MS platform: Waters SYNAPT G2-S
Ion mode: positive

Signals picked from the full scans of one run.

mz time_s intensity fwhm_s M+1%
184.1807 1371 3.6e2 85 -
287.1245 1371 3.5e2 40 -
665.4472 1371 3.2e2 24 -
786.6039 1371 2.8e2 37 -
332.2120 1371 2.5e2 32 -
489.0533 1375 4.4e2 65 -
808.7437 1375 3.8e2 44 -
694.1806 1375 3.7e2 97 -
520.3276 1375 3.4e2 61 -
317.1356 1375 3.2e2 89 -
235.0765 1375 2.6e2 32 -
673.3421 1379 5.4e2 33 -
389.1914 1379 5.1e2 65 -
764.2058 1379 4.8e2 48 -
837.7678 1379 4.4e2 52 -
527.2444 1379 4.2e2 89 -
838.2210 1379 4.1e2 73 -
268.9778 1379 3.8e2 93 -
335.1670 1379 3.5e2 65 -
441.2972 1379 3.3e2 37 -
834.7372 1379 2.5e2 37 -
823.7486 1383 4.5e2 40 -
379.1339 1383 4.3e2 57 -
808.7320 1383 3.9e2 98 -
796.7246 1383 3.9e2 37 -
256.9644 1383 3.8e2 25 -
557.4401 1383 2.9e2 53 -
725.2365 1388 1.0e3 24 -
125.0265 1388 7.5e2 77 -
123.0564 1388 4.2e2 44 -
370.3848 1388 3.0e2 65 -
731.1334 1391 5.3e2 113 -
346.3129 1391 5.0e2 35 -
837.2492 1391 4.6e2 28 -
621.3902 1391 4.2e2 24 -
400.9840 1391 3.8e2 53 -
388.2554 1391 3.5e2 33 -
723.5063 1396 5.6e2 41 -
512.4151 1396 5.4e2 28 -
299.1610 1396 5.0e2 25 -
226.1441 1396 4.6e2 28 -
349.3293 1396 4.0e2 20 -
473.3180 1396 4.0e2 73 -
223.0628 1396 3.9e2 97 -
843.6744 1396 3.8e2 24 -
278.9504 1396 3.8e2 32 -
357.0115 1396 3.3e2 33 -
533.3425 1400 5.7e2 113 -
430.2428 1400 5.4e2 44 -
784.1481 1400 3.9e2 61 -
567.3289 1400 3.8e2 52 -
162.0917 1400 3.7e2 203 -
805.4172 1400 3.6e2 52 -
459.4797 1403 6.8e2 45 -
723.5140 1403 6.5e2 48 -
831.6786 1403 5.7e2 28 -
410.1869 1403 4.4e2 170 -
567.3216 1403 3.8e2 90 -
262.1783 1403 3.5e2 82 -
825.7725 1403 3.2e2 40 -
614.1724 1408 6.0e2 25 -
405.2220 1408 4.7e2 130 -
207.1846 1408 4.0e2 24 -
252.1700 1408 3.8e2 57 -
786.5846 1408 3.5e2 40 -
614.4828 1408 2.0e2 32 -
359.2390 1411 4.1e2 110 -
250.1915 1411 4.0e2 113 -
381.2504 1411 3.1e2 48 -
489.0546 1411 3.0e2 33 -
424.3614 1411 2.6e2 40 -
693.1731 1416 6.8e2 89 -
309.2193 1416 6.2e2 45 -
673.3450 1416 4.7e2 20 -
483.2189 1416 4.7e2 283 -
122.9805 1416 3.9e2 40 -
820.7385 1416 3.4e2 62 -
752.2271 1420 1.1e3 77 -
585.2868 1420 5.5e2 117 -
487.5091 1420 4.9e2 37 -
415.2534 1420 3.9e2 28 -
591.3805 1420 3.2e2 52 -
804.2341 1424 1.0e3 32 -
315.1760 1424 5.6e2 52 -
234.0826 1424 4.6e2 57 -
709.4452 1424 4.5e2 57 -
228.0999 1424 4.1e2 44 -
838.7632 1424 3.3e2 40 -
834.7479 1424 3.2e2 20 -
309.1862 1424 3.0e2 41 -
213.2409 1424 2.6e2 32 -
154.1227 1424 2.6e2 48 -
137.0972 1424 2.5e2 37 -
162.8997 1424 2.5e2 32 -
139.9133 1428 5.0e2 28 -
829.6661 1428 3.7e2 28 -
577.3719 1431 6.1e2 24 -
136.9406 1431 3.5e2 105 -
265.0176 1431 3.4e2 25 -
547.3593 1431 3.4e2 60 -
